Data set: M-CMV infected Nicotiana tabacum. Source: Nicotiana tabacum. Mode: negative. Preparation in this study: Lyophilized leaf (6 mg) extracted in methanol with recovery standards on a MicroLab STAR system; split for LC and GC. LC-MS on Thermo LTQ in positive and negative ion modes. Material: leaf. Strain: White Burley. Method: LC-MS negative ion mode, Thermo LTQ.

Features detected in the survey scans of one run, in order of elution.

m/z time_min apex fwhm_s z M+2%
617.5 5.62 9.7e2 3 - -
471.5 5.63 3.9e3 3 - -
861.6 5.63 3.5e3 6 1 -
729.7 5.63 3.2e3 3 - -
870.7 5.63 3.1e3 14 - -
363.4 5.63 2.1e3 2 - -
312.5 5.63 2.0e3 2 - -
965.7 5.63 1.6e3 4 - -
126.0 5.63 1.2e3 3 - -
434.6 5.63 1.2e3 4 - -
704.5 5.63 7.9e2 5 - -
138.1 5.63 4.5e3 142 - -
738.7 5.63 4.0e3 12 1 -
263.4 5.63 3.0e3 3 - -
692.7 5.63 2.0e3 4 - -
957.7 5.63 1.7e3 7 - -
961.5 5.63 1.4e3 6 - -
231.2 5.63 1.1e3 5 - -
840.4 5.63 1.1e3 3 - -
695.8 5.63 1.1e3 5 - -
563.6 5.63 1.0e3 6 - -
642.6 5.63 9.0e2 7 - -
587.3 5.63 8.1e2 3 - -
307.5 5.64 3.2e3 2 - -
395.7 5.64 2.4e3 2 - -
420.5 5.64 1.8e3 7 - -
130.1 5.64 1.7e3 3 - -
508.6 5.64 1.6e3 3 - -
309.4 5.64 1.5e3 7 - -
538.6 5.64 1.4e3 11 - -
521.8 5.64 1.2e3 3 - -
286.5 5.64 1.0e3 5 - -
946.5 5.64 6.2e2 5 - -
358.8 5.65 2.8e3 4 - -
443.5 5.65 2.3e3 4 - -
944.5 5.65 1.9e3 4 1 -
693.6 5.65 1.6e3 5 - -
453.6 5.65 1.2e3 4 - -
377.5 5.65 9.0e2 4 - -
295.4 5.66 4.6e3 2 - -
731.2 5.66 3.1e3 4 - -
635.1 5.66 2.8e3 6 - -
399.2 5.66 2.7e3 9 - -
934.8 5.66 1.9e3 5 - -
965.4 5.66 1.8e3 3 - -
964.5 5.66 1.6e3 11 - -
850.5 5.66 1.6e3 7 - -
132.1 5.66 1.3e3 5 - -
703.8 5.66 1.3e3 4 - -
596.6 5.66 1.3e3 7 - -
326.4 5.66 1.2e3 5 - -
467.5 5.66 9.7e2 7 - -
705.7 5.67 4.3e3 4 1 27
353.0 5.67 3.6e3 4 - -
291.4 5.67 2.7e3 2 - -
553.7 5.67 2.3e3 6 - -
267.4 5.67 1.3e3 2 - -
641.6 5.67 1.2e3 4 - -
996.8 5.67 1.2e3 4 - -
814.8 5.67 4.2e3 7 - -
668.9 5.67 3.9e3 5 - -
409.6 5.67 2.5e3 7 - -
796.7 5.67 2.5e3 13 - -
947.2 5.67 1.5e3 7 - -
919.6 5.67 1.4e3 3 - -
623.9 5.67 1.2e3 4 - -
951.5 5.68 2.4e3 2 - -
535.6 5.68 2.0e3 7 - -
643.7 5.68 1.8e3 17 - -
392.6 5.68 1.8e3 6 - -
961.0 5.68 1.6e3 4 - -
303.3 5.68 1.5e3 4 - -
396.9 5.69 4.5e3 4 - -
595.4 5.69 3.9e3 3 - -
935.4 5.69 3.8e3 9 - -
795.3 5.69 3.0e3 4 1 -
969.4 5.69 2.1e3 5 - -
634.2 5.69 1.9e3 3 - -
971.2 5.69 1.4e3 3 - -
842.4 5.69 1.1e3 3 - -
511.6 5.69 3.7e3 2 - -
633.3 5.69 2.6e3 3 - -
736.9 5.69 1.9e3 8 - -
361.5 5.69 1.8e3 11 - -
236.3 5.69 8.8e2 5 - -
521.7 5.69 8.8e2 2 - -
106.3 5.70 2.9e3 4 - -
415.5 5.70 2.7e3 3 - -
264.4 5.70 2.4e3 6 - -
962.7 5.70 2.0e3 12 - -
964.7 5.70 1.9e3 4 - -
984.5 5.70 1.8e3 5 1 -
977.4 5.70 1.2e3 3 - -
884.4 5.70 1.1e3 3 - -
869.7 5.71 3.6e3 15 - -
416.8 5.71 2.4e3 3 - -
810.6 5.71 2.3e3 7 - -
676.7 5.71 2.2e3 9 - -
391.3 5.71 1.1e3 6 - -
691.4 5.71 1.0e3 3 - -
439.3 5.71 1.0e3 3 - -
197.3 5.71 8.8e2 4 - -
854.0 5.72 2.7e3 5 - -
885.7 5.72 2.7e3 11 - -
970.4 5.72 1.8e3 2 - -
232.2 5.72 1.6e3 9 - -
420.9 5.72 1.6e3 5 - -
296.5 5.72 1.5e3 3 - -
944.8 5.72 1.5e3 4 - -
355.6 5.72 1.3e3 4 - -
675.6 5.72 2.5e3 3 - -
932.7 5.72 1.8e3 5 1 -
120.1 5.72 1.3e3 6 - -
867.8 5.72 9.2e2 2 - -
649.7 5.73 3.9e3 4 - -
965.8 5.73 3.3e3 6 1 -
634.7 5.73 3.2e3 9 - -
698.2 5.73 2.8e3 2 - -
673.8 5.73 2.7e3 13 - -
598.7 5.73 2.4e3 2 - -
980.6 5.73 2.1e3 4 - -
693.0 5.73 2.1e3 5 - -
627.7 5.73 1.7e3 5 - -
474.9 5.73 1.5e3 3 - -
805.1 5.73 9.5e2 4 - -
703.6 5.74 3.4e3 2 - -
387.5 5.74 3.4e3 1 - -
893.0 5.74 2.0e3 4 - -
827.6 5.74 1.2e3 3 - -
136.0 5.74 1.2e3 7 - -
541.6 5.74 1.0e3 3 - -
211.2 5.74 9.3e2 6 - -
465.7 5.74 8.5e2 4 - -
756.8 5.74 8.4e2 4 - -
394.8 5.75 4.1e3 3 - -
944.5 5.75 2.3e3 7 - -
919.5 5.75 2.0e3 2 - -
168.2 5.75 1.9e3 9 - -
383.5 5.75 1.9e3 4 - -
85.0 5.75 1.5e3 4 - -
354.2 5.75 1.5e3 3 - -
781.9 5.75 1.4e3 2 - -
850.7 5.75 1.4e3 12 - -
313.5 5.75 1.3e3 3 - -
951.5 5.75 1.2e3 2 - -
233.4 5.75 3.6e3 5 - -
847.7 5.75 2.5e3 7 - -
308.5 5.75 2.2e3 3 - -
155.2 5.75 2.0e3 13 - -
597.6 5.75 1.8e3 12 - -
368.4 5.75 1.6e3 2 - -
629.0 5.76 4.3e3 3 - -
602.4 5.76 2.5e3 3 1 -
812.7 5.76 2.5e3 3 - -
931.5 5.76 2.0e3 3 - -
897.1 5.76 1.3e3 4 - -
381.3 5.77 3.5e3 2 - -
823.6 5.77 3.0e3 5 - -
853.5 5.77 2.8e3 2 - -
735.0 5.77 2.5e3 6 - -
838.8 5.77 2.4e3 2 - -
811.7 5.77 2.3e3 8 - -
632.9 5.77 2.2e3 4 - -
608.7 5.77 1.9e3 9 - -
579.7 5.77 1.4e3 5 - -
946.6 5.77 1.4e3 5 - -
993.2 5.77 1.2e3 3 - -
802.7 5.77 1.1e3 5 - -
866.6 5.77 9.9e2 7 - -
668.5 5.78 3.9e3 5 - -
88.2 5.78 2.5e3 7 - -
769.6 5.78 1.9e3 11 - -
565.6 5.78 1.3e3 3 - -
929.5 5.78 1.0e3 2 - -
863.4 5.78 4.4e3 5 1 -
688.6 5.78 2.5e3 4 - -
674.8 5.78 2.1e3 11 1 -
969.1 5.78 2.1e3 2 - -
198.2 5.78 2.0e3 19 - -
114.1 5.78 1.8e3 8 - -
162.2 5.78 1.4e3 9 - -
539.6 5.78 1.4e3 4 - -
951.0 5.78 9.1e2 6 - -
438.5 5.78 8.3e2 3 - -
856.2 5.79 4.5e3 4 - -
679.6 5.79 4.5e3 4 - -
448.6 5.79 4.0e3 8 - -
314.3 5.79 3.6e3 4 - -
701.7 5.79 3.5e3 5 1 -
350.5 5.79 3.4e3 5 - -
545.6 5.79 3.2e3 2 - -
374.4 5.79 3.0e3 9 - -
671.5 5.79 2.7e3 6 - -
809.6 5.79 2.6e3 14 - -
409.5 5.79 2.4e3 5 - -
596.5 5.79 2.2e3 4 - -
407.4 5.79 2.1e3 6 - -
903.9 5.79 1.8e3 7 - -
849.6 5.79 1.8e3 5 - -
878.0 5.79 1.7e3 6 - -
